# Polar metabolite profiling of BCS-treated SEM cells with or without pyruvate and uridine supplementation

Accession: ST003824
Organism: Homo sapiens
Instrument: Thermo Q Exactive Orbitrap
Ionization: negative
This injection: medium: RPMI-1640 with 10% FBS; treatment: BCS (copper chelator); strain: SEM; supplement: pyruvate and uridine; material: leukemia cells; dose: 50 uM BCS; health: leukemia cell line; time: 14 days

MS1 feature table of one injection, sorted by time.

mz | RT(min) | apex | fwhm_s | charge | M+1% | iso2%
791.017 | 4.15 | 9.2e5 | 7 | - | - | -
173.007 | 4.18 | 9.6e5 | 15 | - | - | -
128.964 | 4.18 | 9.3e5 | 6 | - | - | -
184.023 | 4.20 | 1.3e6 | 10 | - | - | -
170.991 | 4.20 | 1.1e6 | 15 | - | - | -
88.106 | 4.20 | 1.0e6 | 12 | - | - | -
364.992 | 4.20 | 8.4e5 | 10 | - | - | -
139.030 | 4.25 | 8.1e5 | 10 | - | - | -
241.974 | 4.30 | 1.3e6 | 9 | - | - | -
795.940 | 4.30 | 9.2e5 | 10 | - | - | -
353.975 | 4.32 | 9.1e5 | 9 | - | - | -
263.973 | 4.32 | 7.8e5 | 6 | - | - | -
430.932 | 4.32 | 7.1e5 | 6 | - | - | -
275.013 | 4.35 | 8.3e5 | 8 | - | - | -
396.021 | 4.37 | 1.2e6 | 10 | - | - | -
307.015 | 4.37 | 9.8e5 | 9 | - | - | -
823.917 | 4.37 | 1.3e6 | 6 | - | - | -
228.008 | 4.37 | 1.2e6 | 16 | - | - | -
199.991 | 4.37 | 1.1e6 | 9 | - | - | -
294.961 | 4.37 | 7.3e5 | 13 | - | - | -
307.126 | 4.39 | 5.9e5 | 6 | - | - | -
189.979 | 4.42 | 1.2e6 | 6 | - | - | -
167.005 | 4.42 | 1.1e6 | 6 | - | - | -
353.975 | 4.47 | 1.1e6 | 3 | - | - | -
108.003 | 4.49 | 1.2e6 | 12 | - | - | -
149.997 | 4.49 | 1.1e6 | 12 | - | - | -
278.997 | 4.49 | 9.0e5 | 3 | - | - | -
263.973 | 4.49 | 7.9e5 | 7 | - | - | -
207.982 | 4.52 | 1.1e6 | 10 | - | - | -
154.993 | 4.52 | 1.0e6 | 6 | - | - | -
364.992 | 4.52 | 8.8e5 | 7 | - | - | -
260.013 | 4.54 | 8.6e5 | 12 | - | - | -
241.974 | 4.54 | 1.1e6 | 13 | - | - | -
167.988 | 4.54 | 8.9e5 | 9 | - | - | -
283.264 | 4.59 | 1.0e6 | 7 | - | - | -
306.843 | 4.61 | 6.8e5 | 3 | - | - | -
198.986 | 4.62 | 1.1e6 | 6 | - | - | -
167.005 | 4.64 | 1.2e6 | 10 | - | - | -
200.983 | 4.69 | 8.2e5 | 6 | - | - | -
307.128 | 4.69 | 8.2e5 | 5 | - | - | -
